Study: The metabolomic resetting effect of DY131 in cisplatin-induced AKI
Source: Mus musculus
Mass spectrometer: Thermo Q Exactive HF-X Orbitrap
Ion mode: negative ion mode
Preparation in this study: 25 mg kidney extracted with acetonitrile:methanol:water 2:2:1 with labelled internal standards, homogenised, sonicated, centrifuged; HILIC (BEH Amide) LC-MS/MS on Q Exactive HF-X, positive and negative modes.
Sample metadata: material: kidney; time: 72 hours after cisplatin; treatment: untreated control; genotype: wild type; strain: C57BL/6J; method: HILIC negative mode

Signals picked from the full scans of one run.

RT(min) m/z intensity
1.01 121.039 4.9e6
1.01 94.980 1.4e6
1.01 738.508 1.1e6
1.01 769.500 6.5e5
1.01 770.511 5.2e5
1.01 765.528 5.0e5
1.01 763.510 4.9e5
1.01 295.227 3.2e5
1.03 773.531 2.4e6
1.03 244.137 7.7e5
1.03 181.061 6.8e5
1.03 771.515 5.9e5
1.03 145.013 3.8e5
1.03 309.170 3.0e5
1.03 164.034 2.5e5
1.04 747.518 7.4e6
1.04 745.500 1.3e6
1.06 242.049 5.5e5
1.06 342.247 4.2e5
1.06 818.591 3.8e5
1.06 210.007 3.8e5
1.06 209.066 2.7e5
1.06 876.609 2.5e5
1.06 792.579 2.5e5
1.07 721.502 3.3e5
1.07 890.590 2.5e5
1.09 173.019 7.6e5
1.10 868.606 4.3e5
1.10 892.608 3.1e5
1.10 115.039 2.5e5
1.12 850.594 1.4e6
1.12 124.970 6.8e5
1.12 867.591 2.4e5
1.13 222.914 2.6e5
1.15 207.050 4.1e5
1.15 243.044 3.0e5
1.15 145.049 2.6e5
1.18 220.917 2.6e5
1.19 122.975 1.7e7
1.19 115.075 9.3e5
1.19 866.588 6.9e5
1.19 79.956 4.7e5
1.19 111.008 3.0e5
1.21 109.039 9.7e5
1.21 244.046 4.4e5
1.24 117.018 1.0e6
1.24 189.003 5.8e5
1.25 147.029 3.2e5
1.27 151.050 3.7e5
1.27 171.102 3.2e5
1.31 368.991 2.7e6
1.31 372.985 7.7e5
1.33 124.970 7.0e5
1.33 88.003 4.9e5
1.36 916.583 5.6e5
1.36 420.998 4.2e5
1.36 422.994 3.4e5
1.36 196.010 3.3e5
1.37 111.019 9.6e7
1.45 163.017 2.4e5
1.46 166.050 2.9e5
1.48 194.049 2.6e5
1.49 101.060 4.3e5
1.51 142.013 3.3e5
1.54 134.046 3.7e6
1.54 248.078 6.4e5
1.54 308.099 3.6e5
1.55 149.059 3.5e5
1.58 356.103 4.0e5
1.60 746.512 2.0e6
1.60 135.970 2.0e6
1.60 241.082 2.0e6
1.60 790.539 9.1e5
1.60 748.525 8.1e5
1.60 770.514 8.1e5
1.60 774.543 7.1e5
1.60 206.012 6.0e5
1.60 101.023 4.9e5
1.60 301.103 4.7e5
1.60 175.983 3.5e5
1.61 766.540 3.6e6
1.61 764.523 3.0e6
1.61 762.507 2.3e6
1.61 738.508 2.1e6
1.61 788.521 1.9e6
1.61 772.527 1.5e6
1.61 722.512 1.4e6
1.61 255.232 8.9e5
1.61 173.008 7.7e5
1.61 555.273 5.4e5
1.61 750.541 4.8e5
1.61 786.509 4.1e5
1.61 283.264 4.1e5
1.61 145.013 3.6e5
1.61 279.232 3.0e5
1.61 736.493 3.0e5
1.63 129.018 1.7e6
1.63 142.997 7.3e5
1.63 233.029 5.8e5
1.63 281.248 3.3e5
1.63 115.039 3.3e5
1.63 309.170 2.5e5
1.64 113.023 1.6e6
1.64 87.007 1.1e6
1.64 177.039 5.2e5
1.64 131.034 4.7e5
1.66 85.028 4.2e5
1.66 188.070 3.3e5
1.67 151.060 5.9e5
1.69 103.002 7.1e5
1.69 244.137 4.8e5
1.87 227.067 1.3e6
1.89 287.088 4.0e5
1.89 112.050 2.4e5
1.98 242.175 2.4e5
1.99 205.028 1.8e6
2.02 180.033 2.5e5
2.05 121.028 1.0e6
2.05 239.016 5.4e5
2.05 844.608 3.0e5
2.17 140.009 1.2e6
2.17 112.014 3.4e5
2.20 97.003 4.0e5
2.20 183.015 3.1e5
2.22 137.985 6.8e6
2.25 87.007 2.3e7
2.28 102.018 4.4e5
2.30 180.999 5.3e5
2.30 188.019 3.1e5
2.34 816.577 1.3e6
2.36 818.591 7.8e5
2.36 131.070 5.7e5
2.37 177.039 6.4e5
2.37 190.035 4.9e5
2.48 182.012 2.6e5
2.49 792.577 9.0e5
2.49 99.007 7.8e5
2.49 159.029 3.5e5
2.51 117.018 5.6e5
2.55 300.039 1.1e6
2.55 301.092 9.8e5
2.55 141.016 8.7e5
2.55 361.113 6.8e5
2.55 267.108 3.4e5
2.57 165.004 5.1e5
2.57 154.025 3.4e5
2.57 189.052 2.8e5
2.58 197.031 1.2e7
2.60 71.013 2.9e5
2.61 149.044 5.2e6
2.61 209.066 3.5e6
2.61 89.023 2.0e6
2.61 113.023 1.2e6
2.61 131.034 1.0e6
2.61 185.021 4.2e5
2.63 557.289 2.5e5
2.64 124.990 3.0e7
2.64 106.980 2.7e5
2.66 874.593 8.1e5
2.67 555.273 2.0e6
2.67 912.576 2.5e5
2.69 772.528 3.9e6
2.70 774.543 1.5e6
2.70 848.581 2.6e5
2.70 531.271 2.4e5
2.72 770.514 2.0e6
2.72 750.542 8.9e5
2.72 876.610 8.9e5
2.72 824.581 3.8e5
2.73 746.512 4.3e6
2.73 117.055 3.7e6
2.73 892.608 1.2e6
2.73 890.591 7.8e5
2.73 888.578 5.3e5
2.75 850.594 4.3e6
2.75 868.605 1.3e6
2.76 864.573 7.7e6
2.76 722.512 3.6e6
2.76 509.289 4.0e5
2.78 788.521 3.1e6
2.79 840.577 3.7e6
2.79 790.539 1.7e6
2.79 786.506 7.0e5
2.81 766.538 8.6e6
2.81 764.523 5.5e6
2.81 838.559 4.1e5
2.82 762.507 6.0e6
2.82 842.589 2.0e6
2.82 507.271 5.7e5
2.82 760.492 5.5e5
2.84 738.508 6.6e6
2.84 844.607 1.4e6
2.85 736.493 7.7e5
2.87 816.577 5.8e6
2.87 818.591 3.1e6
2.88 740.519 1.4e6
2.88 742.538 1.0e6
2.88 982.579 4.4e5
2.90 790.560 5.2e5
2.90 1000.621 4.4e5
